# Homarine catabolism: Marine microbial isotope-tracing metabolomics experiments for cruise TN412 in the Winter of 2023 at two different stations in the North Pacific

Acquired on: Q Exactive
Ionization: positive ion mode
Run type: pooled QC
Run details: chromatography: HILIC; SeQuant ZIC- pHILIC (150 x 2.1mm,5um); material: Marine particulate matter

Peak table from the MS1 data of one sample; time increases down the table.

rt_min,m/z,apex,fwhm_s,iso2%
11.94,94.546,8.2e4,21,-
11.94,215.088,4.4e4,12,-
11.94,134.063,3.8e4,13,-
11.94,91.543,3.1e4,11,-
11.96,332.083,1.8e5,11,19
11.96,204.123,1.2e5,11,-
11.96,202.108,5.8e4,6,-
11.96,210.072,5.0e4,11,-
11.96,115.123,4.4e4,48,-
11.96,102.055,4.2e4,11,-
11.96,192.069,2.9e4,7,-
11.97,152.093,1.7e5,11,-
11.97,85.029,6.1e4,12,-
11.97,145.050,5.2e4,12,-
11.97,88.058,4.6e4,11,-
11.97,161.092,3.0e4,16,-
11.99,153.090,1.7e5,11,-
11.99,478.053,7.9e4,11,-
11.99,269.087,7.5e4,10,-
11.99,85.042,4.7e4,8,-
11.99,171.076,4.6e4,11,-
11.99,400.244,4.1e4,112,-
11.99,495.017,3.3e4,12,-
11.99,282.030,3.2e4,26,-
12.00,101.071,8.9e4,19,-
12.00,150.087,6.9e4,9,-
12.00,295.143,4.8e4,11,-
12.00,154.087,3.5e4,12,-
12.00,151.090,3.4e4,11,-
12.00,83.038,2.9e4,37,-
12.02,146.092,1.5e5,9,-
12.02,131.047,1.5e5,12,-
12.02,135.067,1.3e5,8,-
12.02,136.064,9.2e4,11,-
12.02,331.049,6.3e4,10,-
12.02,97.029,5.6e4,15,-
12.02,152.087,4.5e4,8,-
12.02,314.145,4.3e4,8,-
12.02,77.039,3.9e4,11,-
12.02,127.039,3.3e4,26,-
